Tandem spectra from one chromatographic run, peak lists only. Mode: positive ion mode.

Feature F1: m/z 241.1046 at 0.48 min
87.0443/4.47
97.0650/6.02
99.0440/4.82
107.0855/5.25
125.0962/7.78
173.0124/4.44
181.0497/6.10
195.1224/4.53
223.0938/4.61
241.1044/100.00

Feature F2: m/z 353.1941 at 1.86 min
95.0492/2.06
95.0855/1.37
99.0440/1.99
109.0647/2.08
123.0806/1.56
135.0804/1.28
209.1171/1.90
335.1464/1.64
335.1831/2.80
353.1939/100.00

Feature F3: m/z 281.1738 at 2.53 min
71.0494/11.44
99.0440/19.92
107.0854/12.37
109.0648/14.72
135.0804/11.20
211.0756/12.76
245.1535/10.91
259.0850/20.00
263.1638/13.05
281.1722/100.00

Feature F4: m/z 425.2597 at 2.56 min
95.0492/20.50
99.0441/28.78
107.0855/18.07
109.0648/22.86
123.0805/18.07
125.0962/27.12
135.0804/16.89
149.0962/16.43
153.0910/17.42
425.2570/100.00

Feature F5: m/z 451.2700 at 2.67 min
95.0855/6.52
99.0440/7.29
107.0856/7.45
111.0804/7.15
123.0803/8.89
125.0961/11.39
153.0910/7.40
335.1453/10.08
335.1827/12.46
451.2758/100.00

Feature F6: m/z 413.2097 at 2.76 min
95.0492/13.24
95.0856/10.19
99.0441/17.43
107.0856/13.48
109.0648/11.43
123.0804/10.79
125.0962/18.10
127.1118/10.16
209.1172/12.42
413.2149/100.00

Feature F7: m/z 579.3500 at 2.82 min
59.0496/16.21
93.0700/11.72
95.0492/12.05
99.0440/13.96
107.0857/15.99
109.0647/13.29
119.0854/11.85
123.0803/13.11
125.0962/20.02
579.3541/100.00

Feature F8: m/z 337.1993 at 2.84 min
88.0757/3.47
95.0854/3.16
99.0440/4.00
107.0854/3.21
109.0648/3.70
123.0803/3.85
125.0960/3.02
209.1171/3.13
319.1891/4.42
337.1980/100.00

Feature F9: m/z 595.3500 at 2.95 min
59.0496/27.86
81.0700/23.79
95.0492/25.76
107.0855/27.59
125.0959/46.70
163.0756/22.80
227.1275/33.25
379.2089/40.55
479.2611/23.11
595.3463/100.00

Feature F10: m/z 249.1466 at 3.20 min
81.0700/8.85
95.0855/9.22
105.0698/6.84
107.0855/8.47
109.0648/7.08
119.0855/7.37
121.1012/12.23
133.1012/6.79
231.1382/8.59
249.1463/100.00

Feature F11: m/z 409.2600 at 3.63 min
81.0700/60.11
89.0597/47.68
93.0699/52.59
95.0856/72.46
99.0440/59.96
107.0856/60.94
109.1012/61.52
125.0961/63.72
127.1118/47.80
409.2574/100.00

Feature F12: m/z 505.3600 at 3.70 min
59.0496/63.12
81.0701/84.55
93.0700/81.18
95.0492/53.09
95.0855/94.25
107.0856/87.74
109.1012/84.32
121.1012/68.58
125.0961/100.00
133.1014/55.37

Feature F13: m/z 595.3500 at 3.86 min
81.0700/57.62
93.0699/54.15
95.0856/70.80
99.0441/44.29
107.0856/73.93
109.0648/52.88
109.1014/46.41
123.0806/46.19
125.0962/95.51
595.3460/100.00

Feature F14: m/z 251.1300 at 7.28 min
59.0495/100.00
87.0444/38.57
107.0849/45.25
123.1170/55.81
234.1211/53.54

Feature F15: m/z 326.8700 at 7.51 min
90.9767/100.00
158.9642/12.46

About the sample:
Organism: Homo sapiens
MS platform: Q Exactive
Study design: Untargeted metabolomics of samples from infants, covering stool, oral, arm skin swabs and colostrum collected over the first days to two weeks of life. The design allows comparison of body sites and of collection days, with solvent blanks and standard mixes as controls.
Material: oral cavity swab
Method: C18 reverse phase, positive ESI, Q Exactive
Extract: ethanol-water (9:1)
Time: day 5
